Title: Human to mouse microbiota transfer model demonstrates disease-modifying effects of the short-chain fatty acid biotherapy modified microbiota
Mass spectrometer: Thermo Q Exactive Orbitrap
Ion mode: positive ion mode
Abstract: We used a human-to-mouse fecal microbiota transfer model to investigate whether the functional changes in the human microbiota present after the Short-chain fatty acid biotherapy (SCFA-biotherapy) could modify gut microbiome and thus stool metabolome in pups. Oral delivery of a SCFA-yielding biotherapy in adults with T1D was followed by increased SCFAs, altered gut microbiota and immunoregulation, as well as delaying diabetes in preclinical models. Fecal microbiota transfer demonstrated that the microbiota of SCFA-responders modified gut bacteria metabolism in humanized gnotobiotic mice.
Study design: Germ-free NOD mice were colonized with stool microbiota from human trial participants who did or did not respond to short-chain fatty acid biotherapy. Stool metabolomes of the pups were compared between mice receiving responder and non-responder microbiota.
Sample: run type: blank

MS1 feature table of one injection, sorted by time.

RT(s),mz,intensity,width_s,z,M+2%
1314,212.129,1.6e5,37,-,-
1317,319.149,2.0e5,20,-,-
1318,212.123,9.0e4,10,-,-
1325,100.112,1.8e5,18,-,-
1326,89.071,4.1e5,13,-,-
1326,147.113,1.1e5,34,-,-
1334,137.104,2.5e5,16,-,-
1341,89.071,3.4e5,57,-,-
1342,100.112,1.5e5,23,-,-
1343,111.039,2.2e5,4,-,-
1343,133.097,1.1e5,124,-,-
1353,256.976,1.0e5,243,-,-
1362,212.057,1.1e5,20,-,-
1364,90.092,1.9e5,47,-,-
1365,212.123,1.1e5,17,-,-
1369,102.034,2.7e5,4,-,-
1372,212.135,9.6e4,16,-,-
1373,100.112,1.4e5,18,-,-
1382,100.112,1.3e5,17,-,-
1386,94.045,9.9e4,8,-,-
1389,212.123,1.3e5,24,-,-
1395,212.062,1.3e5,12,-,-
1400,175.120,3.5e5,45,-,-
1401,100.112,1.4e5,18,-,-
1404,212.057,1.6e5,29,-,-
1406,413.791,9.8e4,18,-,-
1408,239.965,1.2e5,243,-,-
1408,90.526,9.1e4,14,-,-
1410,88.076,1.4e5,37,-,-
1410,185.155,1.2e5,20,-,-
1410,185.105,9.4e4,15,-,-
1411,212.112,3.1e5,13,-,-
1412,229.118,1.2e5,18,-,-
1412,167.104,8.9e4,16,-,-
1415,185.145,1.6e5,24,-,-
1418,212.061,2.4e5,7,-,-
1418,212.135,1.2e5,8,-,-
1418,185.100,1.0e5,8,-,-
1425,122.547,2.3e5,9,-,-
1425,111.039,2.1e5,7,-,-
1425,215.674,1.6e5,12,-,-
1425,212.129,2.9e5,6,-,-
1426,88.075,1.3e5,4,-,-
1428,142.052,1.1e5,16,-,-
1431,88.076,1.5e5,12,-,-
1431,212.014,9.1e4,33,-,-
1432,212.135,1.8e5,8,-,-
1433,212.062,2.9e5,11,-,-
1434,212.173,8.3e4,17,-,-
1441,212.129,3.8e5,8,-,-
1448,212.177,9.8e4,20,-,-
1450,212.062,3.5e5,5,-,-
1450,212.112,2.4e5,11,-,-
1450,212.135,2.2e5,4,-,-
1451,344.956,9.7e4,86,-,-
1453,212.015,1.1e5,18,-,-
1454,167.013,9.0e4,44,-,-
1455,212.057,2.8e5,6,-,-
1455,212.128,2.6e5,7,-,-
1455,88.076,1.6e5,57,-,-
1460,212.062,3.3e5,5,-,-
1460,212.135,2.5e5,6,-,-
1462,212.112,4.1e5,14,-,-
1468,281.922,2.0e5,398,-,-
1472,212.173,1.0e5,12,-,-
1478,212.129,4.1e5,6,-,-
1478,212.056,2.4e5,4,-,-
1479,102.034,2.7e5,4,-,-
1479,111.039,2.5e5,4,-,-
1479,90.526,1.1e5,3,-,-
1487,212.056,2.9e5,6,-,-
1487,212.123,2.8e5,21,-,-
1487,300.966,8.3e4,27,-,-
1488,212.172,1.0e5,8,-,-
1489,212.062,3.7e5,11,-,-
1491,241.155,3.2e5,261,-,-
1493,212.015,1.3e5,48,-,-
1494,102.092,2.5e5,11,-,-
1497,212.057,2.5e5,6,-,-
1499,88.076,1.4e5,8,-,-
1503,212.181,1.1e5,41,-,-
1505,212.135,3.4e5,14,-,-
1507,212.051,1.0e5,9,-,-
1514,102.034,2.1e5,5,-,-
1518,212.056,3.7e5,7,-,-
1518,239.107,2.0e5,437,-,-
1518,212.140,1.1e5,13,-,-
1520,212.129,4.0e5,25,-,-
1523,212.176,1.4e5,13,-,-
1527,212.056,2.9e5,4,-,-
1531,88.076,1.7e5,23,-,-
1532,102.092,3.0e5,35,-,-
1538,88.076,1.6e5,5,-,-
1538,212.062,3.6e5,15,-,-
1540,212.019,1.0e5,10,-,-
1547,212.015,1.4e5,6,-,-
1547,212.171,8.4e4,8,-,-
1548,212.068,3.4e5,13,-,-
1549,111.039,1.7e5,7,-,-
1549,102.034,1.6e5,8,-,-
